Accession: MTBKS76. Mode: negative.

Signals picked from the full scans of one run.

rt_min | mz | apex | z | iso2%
53.26 | 1214.683 | 2.5e3 | - | -
53.30 | 327.218 | 2.8e3 | 1 | -
53.49 | 287.223 | 2.8e3 | - | -
53.64 | 517.172 | 1.5e4 | 1 | -
53.64 | 563.178 | 3.2e3 | 1 | -
53.73 | 1213.680 | 3.4e3 | - | -
53.97 | 537.141 | 1.0e4 | 1 | -
54.29 | 735.195 | 3.7e3 | 1 | -
54.57 | 1106.546 | 6.1e3 | 1 | 17
54.62 | 623.242 | 1.7e4 | 1 | 6
54.62 | 669.247 | 1.4e4 | 1 | 9
54.67 | 160.957 | 7.7e3 | - | -
54.72 | 738.297 | 2.2e3 | 1 | -
54.76 | 1041.644 | 3.2e3 | - | -
54.85 | 329.234 | 8.4e3 | 1 | -
54.95 | 564.332 | 2.2e4 | - | -
55.09 | 717.185 | 8.0e3 | 1 | -
55.09 | 565.336 | 6.2e3 | - | -
55.14 | 632.320 | 3.2e3 | 1 | -
55.14 | 728.275 | 2.6e3 | - | -
55.23 | 1035.449 | 2.2e3 | - | -
55.28 | 1099.686 | 3.7e3 | - | -
55.52 | 876.333 | 1.7e4 | - | -
55.61 | 555.131 | 1.4e4 | 1 | 6
55.61 | 330.980 | 4.8e3 | - | -
55.71 | 661.405 | 2.9e3 | 1 | -
55.75 | 541.115 | 4.0e3 | 1 | -
55.85 | 620.426 | 3.3e3 | - | -
55.89 | 499.256 | 9.0e3 | 1 | -
55.89 | 160.957 | 8.0e3 | - | -
55.89 | 1049.295 | 2.9e3 | - | -
56.23 | 162.954 | 5.3e3 | - | -
56.28 | 455.266 | 3.6e3 | - | -
56.33 | 619.423 | 8.1e3 | - | -
56.42 | 825.551 | 3.3e3 | 1 | -
56.46 | 717.529 | 4.2e3 | - | -
56.63 | 842.494 | 4.1e3 | - | -
56.63 | 835.358 | 2.8e3 | - | -
56.66 | 604.131 | 4.3e3 | - | -
56.66 | 833.363 | 4.2e3 | - | -
56.66 | 224.042 | 3.8e3 | - | -
56.69 | 381.059 | 1.4e4 | - | -
56.69 | 491.030 | 8.7e3 | - | -
56.69 | 1097.394 | 7.9e3 | 1 | -
56.69 | 581.145 | 7.1e3 | - | -
56.69 | 984.596 | 4.6e3 | - | -
56.69 | 648.202 | 4.3e3 | - | -
56.69 | 571.072 | 3.0e3 | - | -
56.69 | 267.079 | 2.6e3 | - | -
56.71 | 884.249 | 1.8e4 | 1 | -
56.71 | 841.488 | 8.7e3 | - | -
56.71 | 195.045 | 7.8e3 | - | -
56.71 | 305.040 | 7.3e3 | - | -
56.71 | 509.018 | 7.2e3 | - | -
56.71 | 267.059 | 6.7e3 | - | -
56.71 | 224.048 | 6.3e3 | - | -
56.71 | 680.063 | 5.6e3 | - | -
56.71 | 267.073 | 5.1e3 | - | -
56.71 | 403.041 | 4.4e3 | - | -
56.71 | 267.076 | 2.9e3 | - | -
56.71 | 266.964 | 2.8e3 | - | -
56.71 | 267.057 | 2.7e3 | - | -
56.74 | 803.212 | 2.5e4 | 1 | -
56.74 | 303.043 | 1.7e4 | - | -
56.74 | 178.381 | 1.5e4 | 3 | -
56.74 | 571.116 | 1.5e4 | 1 | -
56.74 | 603.127 | 1.3e4 | - | -
56.74 | 134.035 | 1.2e4 | - | -
56.74 | 348.990 | 5.1e3 | - | -
56.74 | 346.992 | 4.8e3 | - | -
56.74 | 684.164 | 4.2e3 | - | -
56.74 | 219.966 | 2.8e3 | - | -
56.77 | 223.040 | 1.8e4 | - | -
56.77 | 126.022 | 6.0e3 | - | -
56.77 | 243.518 | 3.7e3 | - | -
56.77 | 412.996 | 3.6e3 | - | -
56.77 | 244.517 | 3.4e3 | - | -
56.77 | 267.075 | 3.4e3 | - | -
56.77 | 829.325 | 3.1e3 | - | -
56.79 | 251.035 | 1.2e4 | - | -
56.79 | 555.023 | 4.2e3 | - | -
56.79 | 511.015 | 3.9e3 | - | -
56.79 | 267.054 | 3.3e3 | - | -
56.84 | 382.063 | 3.5e3 | - | -
56.87 | 1051.296 | 2.2e3 | - | -
56.91 | 668.255 | 2.9e3 | - | -
56.94 | 1049.297 | 2.9e3 | - | -
56.94 | 1148.703 | 2.8e3 | - | -
56.94 | 944.323 | 2.6e3 | - | -
57.10 | 568.074 | 5.5e3 | 1 | -
57.10 | 649.369 | 2.1e3 | - | -
57.15 | 464.909 | 2.8e3 | - | -
57.19 | 743.201 | 3.5e3 | 1 | -
57.19 | 1213.683 | 3.0e3 | - | -
57.24 | 440.930 | 2.2e3 | - | -
57.24 | 417.094 | 2.1e3 | - | -
57.29 | 570.070 | 4.0e3 | - | -
57.74 | 865.303 | 2.7e3 | - | -
57.74 | 661.406 | 2.7e3 | - | -
57.84 | 350.918 | 2.2e3 | - | -
58.00 | 658.141 | 5.1e3 | 1 | 9
58.04 | 447.135 | 3.6e3 | 1 | -
58.09 | 728.388 | 2.2e3 | - | -
58.28 | 387.287 | 2.5e3 | - | -
58.81 | 717.185 | 7.4e3 | 1 | -
58.81 | 343.250 | 2.6e3 | - | -
58.81 | 1100.693 | 2.5e3 | - | -
58.85 | 439.198 | 2.9e3 | - | -
58.95 | 483.274 | 1.3e4 | 1 | -
59.49 | 162.954 | 5.9e3 | 1 | -
59.91 | 541.116 | 4.8e3 | 1 | -
59.91 | 587.122 | 3.4e3 | - | -
59.95 | 687.412 | 2.3e3 | 1 | -
59.95 | 343.250 | 2.1e3 | - | -
60.24 | 619.424 | 1.8e4 | - | -
60.24 | 667.284 | 3.5e3 | 1 | -
60.33 | 793.390 | 2.3e3 | - | -
60.42 | 343.250 | 2.2e3 | - | -
60.51 | 620.428 | 7.2e3 | - | -
60.51 | 741.386 | 2.2e3 | 1 | -
60.60 | 1099.689 | 3.3e3 | - | -
60.65 | 541.115 | 4.5e3 | 1 | -
60.65 | 587.121 | 4.2e3 | 1 | -
60.65 | 1041.647 | 2.9e3 | - | -
60.69 | 784.482 | 5.3e3 | 1 | -
60.83 | 473.284 | 9.4e3 | - | -
60.92 | 207.060 | 7.7e3 | - | -
61.01 | 474.287 | 2.6e3 | - | -
61.06 | 380.978 | 1.1e4 | - | -
61.06 | 444.974 | 4.5e3 | - | -
61.11 | 555.132 | 1.3e4 | 1 | -
61.24 | 835.361 | 2.8e3 | - | -
61.48 | 281.082 | 3.0e3 | - | -
61.52 | 593.408 | 4.7e3 | - | -
61.57 | 721.369 | 1.8e4 | 1 | 9
61.57 | 160.957 | 9.2e3 | - | -
61.57 | 162.954 | 5.9e3 | - | -
61.57 | 789.357 | 2.4e3 | - | -
61.61 | 675.363 | 2.6e3 | - | -
61.70 | 293.177 | 5.1e3 | - | -
61.97 | 293.180 | 4.2e3 | - | -
62.06 | 362.292 | 3.2e3 | - | -
62.15 | 593.276 | 5.9e3 | 1 | -
62.15 | 905.518 | 3.9e3 | - | -
62.55 | 721.368 | 5.4e3 | 1 | -
62.63 | 1170.596 | 3.9e3 | 1 | 25
62.80 | 1092.561 | 2.1e3 | - | -
62.88 | 160.957 | 9.0e3 | - | -
62.88 | 855.268 | 4.5e3 | 1 | 68
62.92 | 749.290 | 5.4e3 | 1 | -
62.92 | 340.652 | 2.1e3 | - | -
63.06 | 728.276 | 3.1e3 | - | -
63.52 | 873.538 | 2.6e3 | - | -
63.59 | 474.264 | 1.1e4 | 1 | -
63.59 | 1079.531 | 3.5e3 | 1 | -
63.64 | 160.957 | 8.8e3 | - | -
63.64 | 417.230 | 2.7e3 | - | -
64.01 | 623.120 | 6.2e3 | 1 | -
64.01 | 277.566 | 6.1e3 | 2 | -
64.01 | 832.512 | 5.7e3 | - | -
64.01 | 283.062 | 4.4e3 | - | -
64.05 | 160.957 | 8.9e3 | - | -
64.05 | 185.045 | 2.7e3 | - | -
64.35 | 162.954 | 6.3e3 | - | -
64.35 | 723.385 | 5.9e3 | 1 | 13
64.35 | 872.535 | 5.1e3 | - | -
64.42 | 739.516 | 5.5e3 | - | -
64.42 | 483.275 | 5.4e3 | 1 | -
64.46 | 831.508 | 1.2e4 | - | -
64.50 | 474.264 | 6.9e3 | 1 | -
64.61 | 965.517 | 2.2e3 | - | -
64.65 | 160.957 | 9.1e3 | - | -
64.65 | 712.496 | 8.4e3 | - | -
64.69 | 557.111 | 5.7e3 | 1 | -
64.73 | 738.513 | 1.2e4 | - | -
64.76 | 1065.558 | 2.1e3 | 1 | -
64.97 | 430.975 | 1.2e4 | 1 | -
64.97 | 494.972 | 4.1e3 | - | -
64.97 | 447.241 | 4.0e3 | - | -
64.97 | 958.483 | 2.6e3 | - | -
65.10 | 571.127 | 3.3e3 | - | -
65.10 | 938.498 | 3.2e3 | - | -
65.34 | 449.314 | 4.6e3 | - | -
65.47 | 713.499 | 3.9e3 | - | -
65.47 | 358.265 | 3.9e3 | - | -
65.67 | 595.291 | 2.1e4 | 1 | 4
65.90 | 800.549 | 3.6e3 | - | -
65.90 | 711.363 | 2.5e3 | 1 | -
65.93 | 826.562 | 1.6e4 | 1 | -
65.97 | 833.484 | 2.2e3 | - | -
66.14 | 962.515 | 5.5e3 | - | -
66.17 | 744.495 | 3.7e3 | - | -
66.17 | 742.511 | 2.9e3 | - | -
66.25 | 247.517 | 2.6e3 | - | -
66.33 | 696.473 | 2.5e3 | - | -
66.36 | 988.637 | 2.7e3 | - | -
66.36 | 699.384 | 2.2e3 | - | -
66.40 | 520.270 | 2.4e3 | - | -
66.44 | 1000.514 | 4.0e3 | - | -
66.44 | 446.256 | 2.8e3 | 1 | -
66.60 | 833.484 | 2.3e3 | - | -
66.63 | 836.534 | 2.7e3 | - | -
66.63 | 755.570 | 2.3e3 | - | -
66.67 | 964.515 | 4.2e3 | - | -
66.67 | 999.520 | 3.5e3 | - | -
66.67 | 745.553 | 2.8e3 | - | -
66.71 | 878.520 | 2.5e3 | - | -
66.75 | 984.498 | 2.4e3 | - | -
66.78 | 669.454 | 2.2e3 | 1 | -
66.82 | 892.538 | 9.1e3 | 1 | -
66.82 | 901.514 | 8.4e3 | 1 | 15
66.82 | 784.516 | 8.3e3 | 1 | -
66.82 | 811.535 | 5.4e3 | - | -
66.82 | 371.273 | 5.2e3 | 2 | -
66.82 | 416.764 | 4.4e3 | 2 | -
66.82 | 936.500 | 4.2e3 | - | -
66.82 | 764.528 | 3.0e3 | - | -
66.82 | 801.552 | 2.2e3 | - | -
66.82 | 1001.516 | 2.2e3 | - | -
66.85 | 835.531 | 1.4e4 | - | -
66.85 | 998.516 | 5.5e3 | - | -
66.85 | 987.634 | 4.4e3 | - | -
66.85 | 412.277 | 3.2e3 | 2 | -
66.85 | 822.533 | 3.0e3 | - | -
66.89 | 544.267 | 5.8e3 | 1 | -
66.89 | 279.233 | 5.2e3 | - | -
66.89 | 718.232 | 2.2e3 | - | -
66.92 | 555.131 | 1.9e4 | 1 | -
67.09 | 833.484 | 2.3e3 | - | -
67.13 | 744.550 | 1.4e4 | - | -
67.13 | 810.532 | 1.1e4 | - | -
67.13 | 743.492 | 8.5e3 | - | -
67.13 | 695.470 | 5.5e3 | - | -
67.13 | 857.524 | 4.7e3 | - | -
67.13 | 758.502 | 4.6e3 | 1 | -
67.13 | 686.480 | 3.2e3 | - | -
67.16 | 937.504 | 2.3e3 | - | -
67.24 | 559.314 | 1.0e4 | 1 | -
67.28 | 858.528 | 2.6e3 | - | -
67.65 | 283.062 | 1.4e4 | 1 | -
67.65 | 277.566 | 9.3e3 | 2 | -
67.65 | 623.121 | 8.1e3 | 1 | -
67.65 | 185.045 | 4.6e3 | - | -
67.65 | 1111.279 | 4.0e3 | 1 | -
67.69 | 943.327 | 2.9e3 | - | -
67.74 | 218.963 | 1.1e4 | - | -
67.74 | 409.238 | 3.5e3 | 1 | -
67.82 | 562.318 | 4.9e3 | 1 | -
67.82 | 725.401 | 3.7e3 | 1 | -
67.82 | 833.484 | 2.3e3 | 1 | -
67.94 | 544.268 | 4.6e3 | 1 | -
67.98 | 279.234 | 2.7e3 | - | -
68.10 | 815.504 | 2.8e4 | 1 | 11
68.10 | 963.520 | 3.6e3 | - | -
68.27 | 480.972 | 6.7e3 | - | -
68.27 | 207.060 | 4.7e3 | 1 | -
68.27 | 634.337 | 3.9e3 | 1 | -
68.27 | 544.969 | 2.9e3 | - | -
68.31 | 740.315 | 4.1e3 | 1 | 60
68.31 | 506.328 | 2.6e3 | 1 | -
68.53 | 207.060 | 4.8e3 | - | -
68.70 | 711.377 | 2.4e3 | 1 | -
68.70 | 883.492 | 2.4e3 | - | -
68.96 | 431.245 | 2.6e4 | 1 | 3
68.96 | 218.963 | 9.4e3 | - | -
68.96 | 714.299 | 2.8e3 | 1 | 75
68.96 | 453.228 | 2.6e3 | 1 | -
69.01 | 608.322 | 3.4e3 | 1 | -
69.14 | 265.149 | 9.9e3 | 1 | -
69.23 | 480.312 | 4.4e3 | 1 | -
69.38 | 599.324 | 2.3e3 | 1 | -
69.42 | 562.318 | 2.6e3 | 1 | -
69.66 | 855.511 | 5.3e3 | - | -
70.43 | 561.331 | 2.7e3 | - | -
70.48 | 823.565 | 1.0e4 | - | -
70.48 | 856.515 | 3.3e3 | - | -
70.62 | 533.391 | 2.3e3 | - | -
70.77 | 695.354 | 2.4e3 | 1 | -
70.82 | 571.292 | 3.7e3 | 1 | -
71.08 | 597.308 | 2.4e3 | 1 | -
71.20 | 748.519 | 2.8e3 | - | -
71.20 | 827.543 | 2.3e3 | - | -
71.25 | 932.515 | 4.8e3 | - | -
71.25 | 934.513 | 3.2e3 | 1 | -
71.25 | 162.954 | 2.3e3 | - | -
71.31 | 530.970 | 2.9e3 | - | -
71.42 | 933.518 | 2.3e3 | - | -
71.53 | 712.541 | 1.7e4 | 1 | -
71.59 | 452.280 | 1.1e4 | 1 | -
71.76 | 478.296 | 4.9e3 | 1 | -
71.81 | 736.497 | 1.5e4 | 1 | -
72.45 | 961.619 | 3.9e3 | 1 | -
72.56 | 709.368 | 2.4e4 | 1 | 8
72.56 | 883.335 | 3.2e3 | 1 | 64
72.56 | 566.349 | 3.1e3 | - | -
72.56 | 663.363 | 2.7e3 | - | -
72.56 | 777.357 | 2.5e3 | - | -
73.94 | 737.364 | 2.5e3 | - | -
74.29 | 760.481 | 2.2e3 | 1 | -
74.93 | 782.500 | 2.5e3 | - | -
75.05 | 714.511 | 1.9e4 | - | -
75.22 | 715.515 | 8.3e3 | - | -
75.63 | 925.346 | 2.9e3 | 1 | 79
75.63 | 819.368 | 2.2e3 | 1 | -
76.22 | 863.545 | 5.4e3 | - | -
76.22 | 985.617 | 3.9e3 | 1 | 18
76.27 | 862.550 | 4.1e3 | - | -
76.68 | 738.512 | 1.1e4 | - | -
77.03 | 739.515 | 4.7e3 | - | -
77.15 | 864.548 | 3.0e3 | - | -
77.21 | 712.496 | 7.4e3 | 1 | -
77.38 | 737.401 | 5.3e3 | 1 | 9
77.73 | 758.547 | 2.0e4 | 1 | 12
77.79 | 1049.575 | 1.3e4 | 1 | 20
77.79 | 935.580 | 9.5e3 | 1 | 18
77.79 | 1155.555 | 6.6e3 | 1 | 87
77.79 | 490.794 | 4.1e3 | 2 | -
77.79 | 971.558 | 3.4e3 | 1 | 42
77.85 | 712.541 | 1.6e4 | 1 | 11
77.96 | 826.535 | 2.8e3 | - | -
78.02 | 932.512 | 2.5e3 | 1 | 69
78.26 | 817.519 | 3.3e3 | - | -
78.37 | 621.440 | 5.7e3 | 1 | 9
78.55 | 959.601 | 1.1e4 | 1 | 17
78.72 | 832.511 | 2.7e3 | - | -
78.84 | 861.547 | 7.0e3 | - | -
78.84 | 677.553 | 2.9e3 | 1 | 41
78.84 | 990.688 | 2.3e3 | - | -
78.84 | 343.791 | 2.2e3 | 1 | -
79.03 | 688.584 | 2.4e4 | - | -
79.03 | 799.489 | 2.2e3 | 1 | -
79.20 | 963.632 | 6.9e3 | 1 | -
79.20 | 689.588 | 5.0e3 | - | -
79.20 | 641.576 | 3.8e3 | - | -
79.44 | 831.508 | 5.9e3 | - | -
79.44 | 983.602 | 4.0e3 | 1 | -
79.61 | 887.520 | 5.4e3 | 1 | 16
79.61 | 993.498 | 4.3e3 | 1 | 70
79.67 | 218.963 | 3.2e3 | - | -
79.67 | 809.503 | 2.6e3 | - | -
79.73 | 409.766 | 2.4e3 | 2 | -
79.79 | 825.577 | 5.5e3 | 1 | 14
80.36 | 668.253 | 6.6e3 | 1 | 6
80.36 | 710.264 | 4.5e3 | 1 | 6
80.36 | 1041.642 | 4.4e3 | 1 | 22
80.36 | 833.360 | 3.8e3 | 1 | 60
80.36 | 1049.292 | 3.7e3 | 1 | 75
80.36 | 590.055 | 2.9e3 | 1 | 62
80.36 | 728.274 | 2.6e3 | 1 | -
80.42 | 1178.433 | 2.8e3 | 1 | 26
